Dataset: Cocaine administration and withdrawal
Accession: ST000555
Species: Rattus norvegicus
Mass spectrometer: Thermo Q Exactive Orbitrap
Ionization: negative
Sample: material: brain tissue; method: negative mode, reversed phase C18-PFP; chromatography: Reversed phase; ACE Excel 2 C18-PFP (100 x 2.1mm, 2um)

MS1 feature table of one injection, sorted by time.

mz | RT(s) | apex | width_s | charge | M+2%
214.1 | 39 | 9.5e5 | 2 | 1 | 3
89.0 | 39 | 7.4e5 | 3 | 1 | -
124.0 | 39 | 5.2e5 | 3 | 1 | -
88.0 | 39 | 2.1e5 | 2 | - | -
145.0 | 39 | 2.1e5 | 3 | - | -
291.1 | 39 | 9.6e4 | 3 | - | -
311.0 | 39 | 8.6e4 | 2 | - | -
131.1 | 39 | 8.0e4 | 4 | - | -
284.1 | 39 | 8.0e4 | 3 | - | -
117.0 | 39 | 6.6e4 | 4 | - | -
266.8 | 39 | 6.0e4 | 6 | - | -
335.9 | 39 | 5.5e4 | 2 | - | -
314.0 | 39 | 5.3e4 | 2 | - | -
351.9 | 39 | 4.8e4 | 2 | 1 | -
118.0 | 39 | 6.2e5 | 2 | - | -
394.0 | 39 | 1.0e5 | 3 | 1 | 13
401.0 | 39 | 9.5e4 | 2 | 1 | -
260.9 | 39 | 7.3e4 | 4 | - | -
275.1 | 39 | 5.0e4 | 2 | - | -
393.2 | 39 | 4.7e4 | 3 | - | -
298.1 | 40 | 3.6e5 | 2 | 1 | -
305.1 | 40 | 2.9e5 | 2 | 1 | 10
332.2 | 40 | 1.5e5 | 3 | - | -
304.1 | 40 | 1.3e5 | 2 | - | -
268.0 | 40 | 9.7e4 | 2 | - | -
286.1 | 40 | 9.2e4 | 3 | - | -
318.1 | 40 | 8.4e4 | 2 | 1 | -
269.1 | 40 | 7.1e4 | 2 | - | -
263.0 | 40 | 6.6e4 | 3 | - | -
276.2 | 40 | 5.3e4 | 2 | - | -
435.9 | 40 | 5.2e4 | 4 | 1 | -
400.1 | 40 | 4.3e4 | 3 | - | -
403.0 | 40 | 4.0e4 | 3 | - | -
179.0 | 40 | 2.4e6 | 2 | 1 | 5
186.1 | 40 | 8.6e5 | 2 | 1 | 5
366.1 | 40 | 5.8e5 | 2 | 1 | 7
185.1 | 40 | 3.8e5 | 2 | - | -
325.1 | 40 | 2.1e5 | 2 | 1 | 15
119.0 | 40 | 2.0e5 | 2 | 1 | -
161.0 | 40 | 2.0e5 | 4 | 1 | -
101.0 | 40 | 1.3e5 | 3 | - | -
232.1 | 40 | 7.3e4 | 3 | - | -
225.1 | 40 | 7.1e4 | 2 | 1 | -
143.0 | 40 | 6.8e4 | 3 | - | -
388.0 | 40 | 6.2e4 | 3 | - | -
358.1 | 40 | 6.0e4 | 3 | - | -
381.0 | 40 | 5.1e4 | 2 | - | -
374.1 | 40 | 4.9e4 | 3 | - | -
105.1 | 40 | 4.1e4 | 3 | - | -
359.0 | 40 | 3.7e5 | 2 | 1 | -
365.3 | 40 | 1.6e5 | 2 | - | -
113.0 | 40 | 1.1e5 | 3 | - | -
184.1 | 40 | 9.2e4 | 3 | - | -
397.0 | 40 | 8.8e4 | 2 | - | -
403.9 | 40 | 7.2e4 | 3 | - | -
278.9 | 40 | 7.2e4 | 3 | - | -
93.1 | 40 | 5.5e4 | 3 | - | -
222.1 | 40 | 4.0e4 | 4 | - | -
344.0 | 41 | 3.2e5 | 2 | 1 | -
87.0 | 41 | 2.4e5 | 2 | - | -
164.0 | 41 | 2.0e5 | 2 | - | -
351.1 | 41 | 1.5e5 | 2 | - | -
353.1 | 41 | 5.5e4 | 2 | - | -
128.0 | 41 | 2.7e5 | 2 | - | -
308.1 | 41 | 1.7e5 | 2 | - | -
155.1 | 41 | 1.5e5 | 2 | - | -
315.1 | 41 | 1.1e5 | 3 | - | -
346.9 | 41 | 1.1e5 | 2 | - | -
385.0 | 41 | 1.1e5 | 2 | - | -
376.1 | 41 | 9.9e4 | 2 | - | -
267.0 | 41 | 8.7e4 | 2 | - | -
354.0 | 41 | 8.5e4 | 2 | 1 | -
334.1 | 41 | 7.6e4 | 1 | - | -
379.0 | 41 | 5.5e4 | 2 | - | -
251.0 | 41 | 5.5e4 | 3 | - | -
753.2 | 41 | 4.2e4 | 1 | - | -
357.0 | 42 | 2.1e5 | 2 | - | -
373.0 | 42 | 2.0e5 | 3 | - | -
173.1 | 42 | 1.9e5 | 5 | 1 | 23
540.6 | 42 | 8.6e4 | 2 | 1 | -
524.4 | 42 | 6.8e4 | 3 | - | -
708.1 | 42 | 6.3e4 | 2 | - | -
547.0 | 42 | 4.5e4 | 5 | - | -
542.8 | 42 | 4.2e4 | 2 | - | -
167.0 | 42 | 4.6e6 | 2 | 1 | 1
335.0 | 42 | 2.0e6 | 2 | 1 | 2
502.4 | 42 | 8.3e4 | 2 | - | -
524.7 | 42 | 6.8e4 | 2 | - | -
882.5 | 42 | 6.2e4 | 3 | - | -
714.9 | 42 | 4.8e4 | 3 | - | -
708.8 | 42 | 4.0e4 | 2 | - | -
515.1 | 43 | 8.6e4 | 3 | - | -
322.0 | 43 | 6.6e4 | 2 | - | -
91.0 | 43 | 2.4e6 | 2 | 1 | -
134.9 | 43 | 5.1e5 | 2 | 1 | 6
509.0 | 43 | 4.0e5 | 2 | 1 | 7
183.1 | 43 | 7.5e4 | 2 | - | -
438.0 | 43 | 5.6e4 | 2 | 1 | -
779.8 | 43 | 5.0e4 | 2 | 1 | -
341.0 | 43 | 5.1e5 | 3 | 1 | -
154.0 | 43 | 4.7e5 | 4 | - | -
496.1 | 43 | 1.8e5 | 3 | 1 | 4
683.0 | 43 | 1.6e5 | 3 | 1 | 11
612.0 | 43 | 1.0e5 | 2 | 1 | -
221.1 | 43 | 5.0e4 | 3 | - | -
323.1 | 43 | 4.6e4 | 3 | - | -
786.1 | 43 | 4.2e4 | 3 | 1 | -
114.0 | 44 | 3.7e5 | 2 | 1 | -
207.7 | 44 | 4.6e4 | 3 | - | -
375.0 | 45 | 1.1e5 | 2 | 1 | -
225.1 | 46 | 6.1e4 | 3 | 1 | -
408.0 | 46 | 7.6e4 | 3 | 1 | 5
253.1 | 47 | 1.2e6 | 3 | 1 | 3
427.1 | 47 | 1.1e5 | 2 | 1 | 4
507.0 | 47 | 1.1e5 | 2 | 1 | -
299.1 | 47 | 4.4e4 | 2 | 1 | -
503.1 | 48 | 1.9e6 | 2 | 1 | 5
677.1 | 48 | 2.0e5 | 2 | 1 | 7
548.9 | 48 | 8.1e4 | 2 | 1 | 9
341.0 | 48 | 7.1e4 | 2 | - | -
425.1 | 48 | 4.2e4 | 2 | - | -
389.1 | 49 | 1.2e5 | 2 | 1 | 3
196.1 | 50 | 5.9e4 | 2 | - | -
197.1 | 50 | 5.0e4 | 2 | 1 | -
222.0 | 50 | 6.2e4 | 2 | 1 | 6
116.0 | 51 | 5.8e5 | 2 | 1 | 1
304.1 | 51 | 1.4e5 | 3 | 1 | 6
179.0 | 51 | 1.3e5 | 2 | 1 | -
665.1 | 52 | 7.6e5 | 2 | 1 | 8
382.2 | 53 | 4.3e5 | 2 | 1 | 3
151.0 | 53 | 3.1e5 | 2 | 1 | 1
533.8 | 53 | 7.5e4 | 2 | 1 | 7
817.0 | 53 | 6.8e4 | 2 | 1 | 12
415.2 | 54 | 1.9e5 | 3 | 1 | 6
665.1 | 55 | 6.7e5 | 2 | 1 | 7
734.4 | 55 | 3.9e4 | 3 | 1 | 7
196.0 | 56 | 6.9e4 | 3 | 1 | -
283.1 | 57 | 7.9e4 | 2 | 1 | 4
305.0 | 58 | 9.2e4 | 2 | 1 | 3
243.1 | 59 | 4.2e4 | 2 | 1 | -
181.0 | 60 | 1.3e5 | 2 | 1 | -
111.0 | 60 | 4.5e4 | 2 | - | -
192.0 | 60 | 5.5e4 | 3 | - | -
827.1 | 62 | 1.0e6 | 5 | 1 | 11
349.2 | 62 | 4.7e4 | 3 | 1 | -
151.0 | 62 | 5.2e5 | 2 | 1 | 5
979.0 | 62 | 1.1e5 | 3 | 1 | 19
755.1 | 62 | 8.8e4 | 3 | 1 | 8
978.2 | 62 | 5.0e4 | 2 | - | -
405.1 | 63 | 5.5e4 | 2 | 1 | 7
397.1 | 63 | 4.7e4 | 3 | 1 | 10
148.0 | 63 | 1.4e5 | 2 | 1 | -
357.1 | 63 | 5.7e4 | 4 | 1 | 14
122.0 | 65 | 5.6e4 | 2 | 1 | -
183.0 | 65 | 5.3e4 | 6 | - | -
346.1 | 68 | 8.2e4 | 2 | 1 | 3
989.1 | 71 | 1.2e6 | 2 | 1 | 13
135.0 | 71 | 6.0e4 | 2 | 1 | -
168.0 | 72 | 7.3e4 | 2 | 1 | -
223.0 | 75 | 1.5e5 | 3 | 1 | -
242.1 | 75 | 1.1e5 | 3 | - | -
236.1 | 80 | 8.9e4 | 2 | 1 | -
385.2 | 80 | 3.9e4 | 2 | - | -
130.1 | 80 | 5.4e5 | 2 | 1 | 1
737.2 | 80 | 8.3e4 | 2 | - | -
278.1 | 81 | 3.1e5 | 2 | 1 | 3
818.4 | 81 | 3.0e5 | 2 | 1 | 5
557.0 | 81 | 2.1e5 | 2 | 1 | 6
899.5 | 82 | 3.5e5 | 2 | 1 | -
980.5 | 82 | 3.0e5 | 2 | 1 | -
318.0 | 82 | 1.3e5 | 2 | 1 | 8
521.9 | 83 | 1.3e5 | 2 | 1 | 8
438.0 | 83 | 4.3e4 | 2 | 1 | 21
243.0 | 83 | 1.4e6 | 2 | 1 | 2
133.0 | 83 | 8.3e5 | 2 | 1 | -
487.0 | 83 | 6.8e5 | 2 | 1 | -
111.0 | 83 | 4.5e5 | 2 | - | -
289.0 | 83 | 5.9e4 | 2 | 1 | 5
587.9 | 84 | 7.5e4 | 2 | 1 | 4
374.1 | 84 | 5.4e4 | 2 | 1 | -
130.1 | 84 | 7.9e5 | 2 | 1 | -
393.1 | 84 | 1.3e5 | 2 | 1 | 14
344.1 | 84 | 8.8e4 | 2 | 1 | -
179.0 | 84 | 4.5e4 | 2 | 1 | -
461.9 | 85 | 7.9e4 | 2 | - | -
310.0 | 85 | 5.9e4 | 2 | 1 | 9
218.1 | 85 | 1.3e6 | 2 | 1 | 2
437.0 | 85 | 3.1e5 | 2 | 1 | 4
232.0 | 86 | 8.1e4 | 2 | 1 | 7
257.1 | 86 | 6.1e4 | 2 | 1 | -
501.2 | 87 | 4.6e4 | 2 | 1 | -
384.2 | 87 | 7.3e4 | 2 | 1 | -
247.1 | 88 | 8.0e4 | 2 | 1 | 7
443.2 | 89 | 3.1e5 | 2 | 1 | 6
314.2 | 89 | 6.7e4 | 2 | 1 | -
405.1 | 91 | 3.6e5 | 2 | 1 | 3
811.1 | 91 | 6.9e4 | 1 | 1 | 11
736.1 | 91 | 4.0e4 | 1 | 1 | 8
673.1 | 92 | 1.9e5 | 2 | 1 | 6
267.1 | 92 | 2.8e6 | 2 | 1 | 1
